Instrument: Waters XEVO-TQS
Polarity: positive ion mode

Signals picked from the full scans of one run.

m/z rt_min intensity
131.248 1.38 8.0e6
224.037 1.38 5.0e6
223.653 1.38 3.8e6
148.859 1.38 2.8e6
101.277 1.38 2.3e6
178.764 1.38 2.3e6
170.183 1.38 2.2e6
224.293 1.41 5.4e6
134.258 1.41 3.4e6
133.873 1.41 3.0e6
133.809 1.41 2.5e6
101.085 1.41 2.3e6
117.031 1.41 2.2e6
100.637 1.41 1.8e6
160.257 1.41 1.8e6
239.405 1.44 6.4e6
238.701 1.44 5.8e6
239.149 1.44 5.6e6
86.740 1.44 4.1e6
133.745 1.44 3.8e6
178.508 1.44 3.6e6
113.765 1.44 3.4e6
69.192 1.44 2.9e6
134.130 1.44 2.8e6
159.937 1.44 2.4e6
172.104 1.44 2.4e6
225.061 1.44 1.9e6
239.021 1.48 6.5e6
101.661 1.48 5.2e6
239.277 1.48 5.1e6
131.440 1.48 4.9e6
239.341 1.48 4.8e6
223.909 1.48 4.8e6
239.469 1.48 4.4e6
114.021 1.48 3.9e6
129.007 1.48 3.5e6
239.533 1.48 3.3e6
126.957 1.48 3.2e6
84.626 1.48 2.6e6
158.912 1.48 2.5e6
128.302 1.48 2.4e6
179.020 1.48 2.3e6
143.287 1.48 2.2e6
158.272 1.48 2.2e6
169.222 1.48 1.8e6
196.182 1.48 1.6e6
131.120 1.51 1.1e7
131.312 1.51 1.0e7
131.184 1.51 9.4e6
130.992 1.51 8.9e6
130.864 1.51 8.5e6
130.672 1.51 8.0e6
239.213 1.51 8.0e6
239.085 1.51 7.8e6
130.736 1.51 7.6e6
238.893 1.51 7.5e6
238.957 1.51 7.2e6
238.829 1.51 7.2e6
114.085 1.51 5.5e6
114.213 1.51 5.1e6
84.050 1.51 4.5e6
113.957 1.51 4.3e6
150.011 1.51 4.2e6
113.829 1.51 4.1e6
238.637 1.51 4.0e6
238.765 1.51 3.7e6
113.637 1.51 3.5e6
150.075 1.51 3.5e6
131.504 1.51 3.2e6
127.854 1.51 3.1e6
133.938 1.51 3.0e6
134.002 1.51 3.0e6
84.818 1.51 2.2e6
239.597 1.51 1.9e6
111.203 1.55 7.6e6
114.341 1.55 4.2e6
113.893 1.55 3.8e6
69.064 1.55 3.8e6
145.465 1.55 3.5e6
150.203 1.55 3.5e6
112.100 1.55 3.4e6
134.066 1.55 3.1e6
134.194 1.55 2.9e6
134.322 1.55 2.4e6
227.110 1.58 5.3e7
227.175 1.58 5.1e7
227.046 1.58 5.0e7
227.303 1.58 4.9e7
227.239 1.58 4.6e7
227.367 1.58 4.4e7
226.982 1.58 4.4e7
226.854 1.58 4.4e7
226.918 1.58 4.2e7
227.431 1.58 4.1e7
226.790 1.58 3.7e7
226.726 1.58 3.2e7
227.495 1.58 3.0e7
226.662 1.58 2.7e7
227.559 1.58 2.5e7
227.623 1.58 1.8e7
227.687 1.58 1.5e7
226.598 1.58 9.8e6
228.135 1.58 9.4e6
228.327 1.58 9.2e6
228.071 1.58 9.0e6
110.883 1.58 8.8e6
228.199 1.58 8.7e6
228.391 1.58 7.9e6
227.879 1.58 7.7e6
228.007 1.58 7.6e6
227.751 1.58 6.9e6
228.263 1.58 6.6e6
227.943 1.58 6.6e6
228.519 1.58 6.6e6
227.815 1.58 6.0e6
228.455 1.58 5.8e6
114.149 1.58 4.5e6
209.053 1.58 3.3e6
100.445 1.58 3.0e6
101.213 1.58 2.6e6
100.893 1.58 2.3e6
85.779 1.58 2.1e6
117.671 1.58 2.0e6
111.011 1.61 7.6e6
131.376 1.61 6.2e6
182.030 1.61 4.0e6
113.189 1.61 3.8e6
113.701 1.61 3.8e6
349.218 1.61 3.2e6
114.405 1.61 2.7e6
117.287 1.61 2.6e6
138.933 1.61 1.9e6
126.061 1.65 4.4e6
127.790 1.65 3.8e6
133.169 1.65 3.6e6
349.025 1.65 3.1e6
179.148 1.65 3.0e6
126.893 1.65 3.0e6
127.213 1.65 2.7e6
199.384 1.65 2.7e6
127.085 1.65 2.6e6
349.346 1.65 2.6e6
223.589 1.65 2.5e6
85.139 1.65 2.5e6
222.436 1.65 2.5e6
128.686 1.65 2.3e6
84.690 1.65 2.3e6
349.474 1.65 2.2e6
133.105 1.65 2.2e6
283.011 1.68 1.4e7
283.267 1.68 1.1e7
282.819 1.68 1.1e7
283.139 1.68 1.1e7
282.691 1.68 1.0e7
282.947 1.68 1.0e7
282.755 1.68 1.0e7
283.075 1.68 1.0e7
283.331 1.68 9.7e6
283.203 1.68 9.3e6
194.709 1.68 9.2e6
283.395 1.68 9.0e6
282.883 1.68 8.8e6
110.947 1.68 8.2e6
195.157 1.68 8.0e6
110.755 1.68 7.7e6
111.075 1.68 7.3e6
111.267 1.68 7.2e6
194.901 1.68 6.8e6
194.645 1.68 4.4e6
111.396 1.68 4.4e6
112.868 1.68 3.9e6
149.691 1.68 3.4e6
194.581 1.68 3.4e6
349.282 1.68 3.1e6
177.291 1.68 3.0e6
292.615 1.68 2.9e6
125.933 1.68 2.9e6
117.736 1.68 2.8e6
348.897 1.68 2.6e6
133.361 1.68 2.6e6
349.089 1.68 2.5e6
349.410 1.68 2.2e6
195.285 1.72 8.0e6
195.221 1.72 7.9e6
195.029 1.72 7.0e6
194.837 1.72 6.9e6
195.093 1.72 6.9e6
194.773 1.72 6.7e6
194.965 1.72 6.4e6
195.349 1.72 6.4e6
195.413 1.72 5.3e6
112.997 1.72 3.8e6
149.947 1.72 3.6e6
149.883 1.72 3.6e6
129.199 1.72 3.4e6
149.755 1.72 3.3e6
349.154 1.72 3.2e6
112.676 1.72 3.2e6
68.744 1.72 3.0e6
113.125 1.72 2.8e6
